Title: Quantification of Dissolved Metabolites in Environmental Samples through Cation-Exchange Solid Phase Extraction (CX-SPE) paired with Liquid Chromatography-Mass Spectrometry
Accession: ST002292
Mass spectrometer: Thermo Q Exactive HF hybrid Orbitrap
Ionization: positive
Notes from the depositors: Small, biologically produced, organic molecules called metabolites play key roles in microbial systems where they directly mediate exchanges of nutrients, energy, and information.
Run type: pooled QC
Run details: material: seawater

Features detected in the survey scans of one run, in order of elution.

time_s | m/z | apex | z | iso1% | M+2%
433 | 590.064 | 3.5e4 | - | - | -
433 | 85.051 | 3.2e4 | - | - | -
433 | 109.040 | 2.9e4 | - | - | -
433 | 245.096 | 2.9e4 | - | - | -
433 | 198.186 | 2.3e4 | - | - | -
433 | 146.118 | 2.2e4 | - | - | -
433 | 197.017 | 2.0e4 | - | - | -
434 | 159.077 | 1.5e5 | - | - | -
434 | 140.034 | 9.1e4 | - | - | -
434 | 142.080 | 7.3e4 | - | - | -
434 | 151.144 | 5.1e4 | - | - | -
434 | 249.124 | 3.2e4 | - | - | -
434 | 185.067 | 2.7e4 | - | - | -
434 | 77.073 | 2.6e4 | - | - | -
434 | 385.197 | 2.4e4 | - | - | -
434 | 377.053 | 2.3e4 | - | - | -
434 | 244.118 | 2.2e4 | - | - | -
434 | 143.118 | 2.1e4 | - | - | -
434 | 680.480 | 2.0e4 | - | - | -
435 | 338.161 | 1.1e5 | - | - | -
435 | 435.106 | 1.1e5 | - | - | -
435 | 406.203 | 3.0e4 | - | - | -
435 | 135.055 | 2.9e4 | - | - | -
435 | 155.082 | 2.1e4 | - | - | -
435 | 430.020 | 1.9e4 | - | - | -
435 | 220.133 | 1.8e4 | - | - | -
435 | 371.327 | 1.8e4 | - | - | -
436 | 312.041 | 2.5e4 | - | - | -
436 | 208.097 | 2.3e4 | - | - | -
436 | 170.027 | 2.2e4 | - | - | -
436 | 108.081 | 2.0e4 | - | - | -
436 | 399.972 | 1.9e4 | - | - | -
436 | 90.055 | 1.9e4 | - | - | -
436 | 148.097 | 1.9e4 | - | - | -
436 | 132.056 | 1.7e4 | - | - | -
436 | 273.147 | 1.7e4 | - | - | -
438 | 127.050 | 6.6e4 | - | - | -
439 | 466.990 | 2.5e4 | - | - | -
439 | 221.017 | 2.0e4 | - | - | -
439 | 212.165 | 1.7e4 | - | - | -
440 | 113.047 | 3.0e4 | - | - | -
440 | 94.040 | 2.9e4 | - | - | -
440 | 140.107 | 1.9e4 | - | - | -
441 | 84.081 | 7.8e4 | - | - | -
441 | 189.066 | 2.9e4 | - | - | -
441 | 196.027 | 1.7e4 | - | - | -
442 | 641.146 | 4.6e4 | - | - | -
442 | 139.030 | 4.0e4 | - | - | -
442 | 116.052 | 3.7e4 | - | - | -
442 | 150.113 | 3.3e4 | - | - | -
442 | 345.120 | 2.5e4 | - | - | -
442 | 126.055 | 2.0e4 | - | - | -
443 | 170.104 | 1.8e5 | - | - | -
443 | 276.108 | 1.3e5 | - | - | -
443 | 316.100 | 1.1e5 | - | - | -
443 | 218.970 | 9.8e4 | - | - | -
443 | 294.118 | 9.5e4 | - | - | -
443 | 291.112 | 9.4e4 | - | - | -
443 | 119.069 | 9.1e4 | - | - | -
443 | 134.033 | 7.6e4 | - | - | -
443 | 175.102 | 7.5e4 | - | - | -
443 | 228.092 | 6.1e4 | - | - | -
443 | 323.138 | 4.2e4 | - | - | -
443 | 373.234 | 3.4e4 | - | - | -
443 | 281.150 | 3.3e4 | - | - | -
443 | 543.156 | 3.0e4 | - | - | -
443 | 259.997 | 3.0e4 | - | - | -
443 | 285.181 | 2.5e4 | - | - | -
444 | 430.058 | 9.6e4 | - | - | -
444 | 133.064 | 3.7e4 | - | - | -
444 | 217.089 | 2.3e4 | - | - | -
445 | 152.071 | 4.2e4 | - | - | -
446 | 164.093 | 2.2e5 | - | - | -
446 | 114.067 | 2.2e5 | - | - | -
446 | 81.045 | 2.2e5 | - | - | -
446 | 131.082 | 2.2e5 | - | - | -
446 | 142.098 | 2.1e5 | - | - | -
446 | 138.066 | 1.9e5 | - | - | -
446 | 441.271 | 1.9e5 | - | - | -
446 | 89.072 | 1.9e5 | - | - | -
446 | 202.108 | 1.8e5 | - | - | -
446 | 139.087 | 1.8e5 | - | - | -
446 | 156.077 | 1.8e5 | - | - | -
446 | 108.056 | 1.7e5 | - | - | -
446 | 140.118 | 1.6e5 | - | - | -
446 | 145.097 | 1.6e5 | - | - | -
446 | 123.092 | 1.5e5 | - | - | -
446 | 153.077 | 1.5e5 | - | - | -
446 | 195.124 | 1.4e5 | - | - | -
446 | 198.124 | 1.4e5 | - | - | -
446 | 96.056 | 1.2e5 | - | - | -
446 | 232.119 | 1.2e5 | - | - | -
446 | 164.082 | 1.1e5 | - | - | -
446 | 71.061 | 1.1e5 | - | - | -
446 | 229.119 | 1.1e5 | - | - | -
446 | 121.076 | 1.0e5 | - | - | -
446 | 151.087 | 1.0e5 | - | - | -
446 | 176.093 | 9.9e4 | - | - | -
446 | 195.088 | 9.9e4 | - | - | -
446 | 199.127 | 9.8e4 | - | - | -
446 | 134.071 | 9.7e4 | - | - | -
446 | 189.113 | 9.6e4 | - | - | -
446 | 381.110 | 9.4e4 | - | - | -
446 | 282.030 | 8.8e4 | - | - | -
446 | 246.134 | 8.4e4 | - | - | -
446 | 164.007 | 8.4e4 | - | - | -
446 | 412.390 | 8.3e4 | - | - | -
446 | 153.102 | 8.2e4 | - | - | -
446 | 162.103 | 7.6e4 | - | - | -
446 | 215.103 | 7.4e4 | - | - | -
446 | 239.149 | 7.2e4 | - | - | -
446 | 85.040 | 6.8e4 | - | - | -
446 | 137.071 | 6.4e4 | - | - | -
446 | 425.179 | 6.2e4 | - | - | -
446 | 185.129 | 5.9e4 | - | - | -
446 | 431.287 | 5.8e4 | - | - | -
446 | 297.159 | 5.7e4 | - | - | -
446 | 227.156 | 5.7e4 | - | - | -
446 | 244.119 | 5.6e4 | - | - | -
446 | 299.160 | 5.3e4 | - | - | -
446 | 188.139 | 5.1e4 | - | - | -
446 | 416.215 | 4.8e4 | - | - | -
446 | 167.082 | 4.3e4 | - | - | -
446 | 130.061 | 4.2e4 | - | - | -
446 | 438.179 | 4.2e4 | - | - | -
446 | 127.062 | 4.2e4 | - | - | -
446 | 326.160 | 4.1e4 | - | - | -
446 | 336.180 | 4.0e4 | - | - | -
446 | 521.217 | 4.0e4 | - | - | -
446 | 261.121 | 4.0e4 | - | - | -
448 | 105.045 | 1.3e5 | - | - | -
448 | 146.060 | 4.6e4 | - | - | -
448 | 159.092 | 4.0e4 | - | - | -
448 | 369.102 | 3.0e4 | - | - | -
448 | 484.058 | 2.4e4 | - | - | -
448 | 198.112 | 2.3e4 | - | - | -
448 | 89.060 | 2.1e4 | - | - | -
449 | 421.200 | 8.1e4 | - | - | -
449 | 382.201 | 3.1e4 | - | - | -
450 | 104.969 | 4.6e4 | - | - | -
450 | 464.993 | 3.2e4 | - | - | -
450 | 145.986 | 2.9e4 | - | - | -
451 | 222.149 | 2.5e4 | - | - | -
451 | 122.060 | 2.5e4 | - | - | -
451 | 182.081 | 2.0e4 | - | - | -
451 | 144.066 | 2.0e4 | - | - | -
452 | 165.988 | 1.3e5 | - | - | -
452 | 80.948 | 5.1e4 | - | - | -
452 | 722.510 | 4.0e4 | - | - | -
452 | 93.034 | 3.0e4 | - | - | -
452 | 171.085 | 2.8e4 | - | - | -
452 | 229.199 | 2.3e4 | - | - | -
452 | 132.081 | 1.8e4 | - | - | -
452 | 313.143 | 1.7e4 | - | - | -
453 | 150.965 | 5.3e4 | - | - | -
453 | 179.035 | 3.8e4 | - | - | -
453 | 467.147 | 2.6e4 | - | - | -
453 | 421.048 | 2.4e4 | - | - | -
453 | 154.072 | 2.2e4 | - | - | -
453 | 336.147 | 2.1e4 | - | - | -
453 | 159.030 | 2.1e4 | - | - | -
453 | 657.256 | 2.0e4 | - | - | -
453 | 318.301 | 1.9e4 | - | - | -
453 | 163.050 | 4.1e4 | - | - | -
453 | 475.144 | 3.3e4 | - | - | -
453 | 180.160 | 3.2e4 | - | - | -
453 | 155.087 | 2.7e4 | - | - | -
453 | 138.969 | 2.4e4 | - | - | -
453 | 67.030 | 2.2e4 | - | - | -
453 | 140.959 | 2.1e4 | - | - | -
454 | 237.058 | 1.2e5 | - | - | -
454 | 115.948 | 1.2e5 | - | - | -
454 | 181.140 | 6.6e4 | - | - | -
454 | 615.261 | 5.9e4 | - | - | -
454 | 136.022 | 5.5e4 | - | - | -
454 | 251.055 | 4.4e4 | - | - | -
454 | 180.831 | 4.4e4 | - | - | -
454 | 550.709 | 4.1e4 | - | - | -
454 | 135.011 | 3.5e4 | - | - | -
454 | 466.990 | 2.9e4 | - | - | -
454 | 430.019 | 2.5e4 | - | - | -
454 | 108.081 | 2.4e4 | - | - | -
455 | 119.992 | 2.0e5 | - | - | -
455 | 339.621 | 1.1e5 | - | - | -
455 | 120.081 | 2.7e4 | - | - | -
456 | 177.033 | 1.2e5 | - | - | -
456 | 292.036 | 1.2e5 | - | - | -
456 | 489.045 | 1.1e5 | - | - | -
456 | 112.062 | 8.0e4 | - | - | -
456 | 180.379 | 7.6e4 | - | - | -
456 | 96.056 | 6.6e4 | - | - | -
456 | 474.145 | 6.4e4 | - | - | -
456 | 294.033 | 5.3e4 | - | - | -
456 | 136.994 | 5.3e4 | - | - | -
456 | 227.153 | 4.9e4 | - | - | -
456 | 163.001 | 4.7e4 | - | - | -
456 | 394.189 | 3.3e4 | - | - | -
456 | 144.081 | 3.2e4 | - | - | -
456 | 153.066 | 3.1e4 | - | - | -
456 | 202.993 | 3.1e4 | - | - | -
456 | 106.948 | 3.0e4 | - | - | -
456 | 154.050 | 2.8e4 | - | - | -
456 | 97.051 | 2.5e4 | - | - | -
456 | 136.019 | 2.3e4 | - | - | -
456 | 312.041 | 2.3e4 | - | - | -
456 | 158.097 | 1.7e4 | - | - | -
457 | 100.937 | 1.4e5 | - | - | -
457 | 461.139 | 5.3e4 | - | - | -
457 | 158.118 | 3.5e4 | - | - | -
458 | 181.647 | 7.4e4 | - | - | -
458 | 90.916 | 4.1e4 | - | - | -
458 | 181.191 | 4.0e4 | - | - | -
458 | 154.086 | 3.9e4 | - | - | -
458 | 406.203 | 3.3e4 | - | - | -
458 | 85.051 | 2.3e4 | - | - | -
459 | 266.123 | 1.1e5 | - | - | -
459 | 503.124 | 9.4e4 | 1 | 33 | 40
459 | 464.993 | 3.9e4 | - | - | -
459 | 340.123 | 3.6e4 | - | - | -
459 | 170.118 | 3.2e4 | - | - | -
459 | 406.056 | 3.0e4 | - | - | -
459 | 590.064 | 2.9e4 | - | - | -
459 | 237.076 | 2.3e4 | - | - | -
460 | 140.037 | 1.4e5 | - | - | -
460 | 275.278 | 3.4e4 | - | - | -
460 | 108.045 | 2.9e4 | - | - | -
460 | 135.044 | 2.8e4 | - | - | -
460 | 369.101 | 2.5e4 | - | - | -
460 | 90.055 | 2.5e4 | - | - | -
460 | 164.136 | 2.5e4 | - | - | -
461 | 144.138 | 4.9e4 | - | - | -
461 | 252.048 | 4.9e4 | - | - | -
461 | 120.056 | 4.4e4 | - | - | -
461 | 445.666 | 4.4e4 | - | - | -
461 | 680.994 | 3.4e4 | - | - | -
461 | 168.065 | 3.0e4 | - | - | -
461 | 506.205 | 2.1e4 | - | - | -
461 | 212.258 | 2.0e4 | - | - | -
462 | 447.160 | 1.0e5 | - | - | -
462 | 177.143 | 9.5e4 | - | - | -
462 | 656.253 | 7.5e4 | - | - | -
462 | 222.113 | 3.9e4 | - | - | -
462 | 216.066 | 3.6e4 | - | - | -
462 | 372.961 | 2.8e4 | - | - | -
462 | 281.150 | 2.6e4 | - | - | -
462 | 579.277 | 2.3e4 | - | - | -
463 | 166.975 | 5.9e4 | - | - | -
463 | 123.081 | 3.7e4 | - | - | -
463 | 252.138 | 3.0e4 | - | - | -
463 | 170.027 | 2.8e4 | - | - | -
463 | 407.050 | 2.6e4 | - | - | -
463 | 209.154 | 2.4e4 | - | - | -
463 | 181.097 | 2.3e4 | - | - | -
463 | 118.154 | 1.9e4 | - | - | -
463 | 150.091 | 1.9e4 | - | - | -
464 | 187.127 | 1.1e5 | - | - | -
464 | 119.084 | 8.1e4 | - | - | -
464 | 421.049 | 2.3e4 | - | - | -
464 | 108.081 | 2.1e4 | - | - | -
464 | 94.053 | 1.9e4 | - | - | -
465 | 123.103 | 1.4e5 | - | - | -
465 | 125.107 | 9.4e4 | - | - | -
465 | 578.275 | 7.1e4 | - | - | -
465 | 85.029 | 6.0e4 | - | - | -
465 | 227.139 | 2.9e4 | - | - | -
465 | 140.070 | 2.1e4 | - | - | -
465 | 416.214 | 2.1e4 | - | - | -
465 | 126.086 | 2.1e4 | - | - | -
466 | 126.105 | 4.9e4 | - | - | -
466 | 680.481 | 2.7e4 | - | - | -
466 | 109.102 | 2.6e4 | - | - | -
466 | 205.121 | 2.3e4 | - | - | -
466 | 93.034 | 2.2e4 | - | - | -
466 | 304.176 | 1.8e4 | - | - | -
466 | 184.001 | 1.7e4 | - | - | -
467 | 93.045 | 9.4e4 | - | - | -
467 | 549.071 | 9.0e4 | - | - | -
467 | 62.073 | 3.6e4 | - | - | -
467 | 216.095 | 3.5e4 | - | - | -
467 | 613.246 | 3.2e4 | - | - | -
467 | 273.147 | 2.8e4 | - | - | -
467 | 142.033 | 2.6e4 | - | - | -
467 | 217.107 | 2.2e4 | - | - | -
467 | 523.232 | 2.0e4 | - | - | -
468 | 105.045 | 1.1e5 | - | - | -
468 | 106.053 | 7.0e4 | - | - | -
468 | 141.066 | 7.0e4 | - | - | -
468 | 227.151 | 2.6e4 | - | - | -
468 | 164.045 | 2.9e4 | - | - | -
468 | 399.347 | 2.8e4 | - | - | -
468 | 226.211 | 2.5e4 | - | - | -
468 | 114.055 | 2.4e4 | - | - | -
468 | 208.170 | 2.2e4 | - | - | -
468 | 179.064 | 2.1e4 | - | - | -
468 | 422.203 | 2.1e4 | - | - | -
468 | 170.100 | 2.1e4 | - | - | -
468 | 70.041 | 2.1e4 | - | - | -
468 | 317.171 | 1.9e4 | - | - | -
468 | 651.984 | 1.9e4 | - | - | -
468 | 167.082 | 1.7e4 | - | - | -
469 | 335.985 | 1.2e5 | - | - | -
469 | 162.020 | 5.8e4 | - | - | -
469 | 411.261 | 2.8e4 | - | - | -
469 | 453.190 | 1.8e4 | - | - | -
469 | 100.087 | 1.8e4 | - | - | -
469 | 156.102 | 1.7e4 | - | - | -
470 | 286.249 | 4.4e4 | - | - | -
470 | 186.185 | 4.0e4 | - | - | -
470 | 447.691 | 2.5e4 | - | - | -
470 | 187.144 | 1.9e4 | - | - | -
470 | 227.175 | 1.8e4 | - | - | -
471 | 126.895 | 1.5e5 | - | - | -
471 | 124.898 | 1.5e5 | - | - | -
471 | 112.040 | 3.6e4 | - | - | -
471 | 131.163 | 3.1e4 | - | - | -
471 | 437.894 | 2.7e4 | - | - | -
471 | 140.047 | 1.7e4 | - | - | -
472 | 172.153 | 3.7e4 | - | - | -
472 | 548.073 | 3.1e4 | - | - | -
472 | 290.073 | 2.8e4 | - | - | -
472 | 227.183 | 1.9e4 | - | - | -
473 | 198.185 | 2.2e4 | - | - | -
473 | 198.037 | 1.8e4 | - | - | -
474 | 337.983 | 1.2e5 | - | - | -
474 | 650.979 | 3.9e4 | - | - | -
474 | 391.574 | 2.4e4 | - | - | -
474 | 185.069 | 2.2e4 | - | - | -
474 | 165.924 | 2.1e4 | - | - | -
474 | 158.118 | 2.1e4 | - | - | -
474 | 157.061 | 2.0e4 | - | - | -
474 | 195.113 | 1.9e4 | - | - | -
474 | 429.279 | 1.9e4 | - | - | -
474 | 229.072 | 1.7e4 | - | - | -
475 | 121.040 | 1.5e5 | - | - | -
475 | 122.097 | 8.2e4 | - | - | -
475 | 133.072 | 7.3e4 | - | - | -
475 | 439.891 | 4.7e4 | - | - | -
475 | 398.125 | 3.3e4 | - | - | -
475 | 184.170 | 2.5e4 | - | - | -
475 | 164.107 | 1.8e4 | - | - | -
475 | 304.175 | 1.7e4 | - | - | -
476 | 269.088 | 1.7e5 | 1 | 12 | -
476 | 547.073 | 6.9e4 | - | - | -
476 | 141.034 | 5.0e4 | - | - | -
477 | 155.054 | 8.6e4 | - | - | -
477 | 140.034 | 5.3e4 | - | - | -
477 | 312.041 | 2.5e4 | - | - | -
477 | 178.986 | 2.4e4 | - | - | -
477 | 132.066 | 2.0e4 | - | - | -
478 | 327.141 | 9.7e4 | - | - | -
478 | 133.064 | 3.8e4 | - | - | -
478 | 96.058 | 2.0e4 | - | - | -
479 | 84.056 | 2.2e5 | - | - | -
479 | 207.124 | 2.0e5 | - | - | -
479 | 144.077 | 2.0e5 | - | - | -
479 | 138.066 | 1.9e5 | - | - | -
479 | 100.051 | 1.9e5 | - | - | -
479 | 157.097 | 1.8e5 | - | - | -
479 | 123.092 | 1.8e5 | - | - | -
479 | 76.076 | 1.7e5 | - | - | -
479 | 180.008 | 1.7e5 | - | - | -
479 | 189.114 | 1.6e5 | - | - | -
479 | 153.077 | 1.5e5 | - | - | -
479 | 169.097 | 1.5e5 | - | - | -
479 | 166.108 | 1.5e5 | - | - | -
479 | 176.093 | 1.5e5 | - | - | -
479 | 162.103 | 1.4e5 | - | - | -
479 | 160.108 | 1.4e5 | - | - | -
479 | 195.088 | 1.3e5 | - | - | -
479 | 134.071 | 1.2e5 | - | - | -
479 | 232.120 | 1.2e5 | - | - | -
479 | 139.123 | 1.2e5 | - | - | -
479 | 108.056 | 1.1e5 | - | - | -
479 | 381.110 | 1.1e5 | - | - | -
479 | 412.390 | 1.0e5 | - | - | -
479 | 239.149 | 9.8e4 | - | - | -
479 | 194.129 | 9.4e4 | - | - | -
479 | 246.135 | 9.3e4 | - | - | -
479 | 229.119 | 9.2e4 | - | - | -
479 | 137.107 | 8.5e4 | - | - | -
479 | 137.071 | 8.3e4 | - | - | -
479 | 96.056 | 8.1e4 | - | - | -
479 | 243.135 | 7.8e4 | - | - | -
479 | 121.076 | 7.3e4 | - | - | -
479 | 135.067 | 6.9e4 | - | - | -
479 | 94.046 | 6.5e4 | - | - | -
479 | 245.150 | 6.0e4 | - | - | -
479 | 244.119 | 5.6e4 | - | - | -
479 | 217.108 | 4.8e4 | - | - | -
480 | 502.158 | 2.5e4 | - | - | -
481 | 291.070 | 1.7e5 | - | - | -
481 | 105.045 | 1.0e5 | - | - | -
481 | 307.044 | 2.5e4 | - | - | -
481 | 170.081 | 2.0e4 | - | - | -
482 | 93.138 | 2.7e4 | - | - | -
483 | 93.034 | 2.3e4 | - | - | -
483 | 447.692 | 2.2e4 | - | - | -
484 | 136.076 | 2.0e4 | - | - | -
484 | 174.055 | 2.0e4 | - | - | -
484 | 399.347 | 1.9e4 | - | - | -
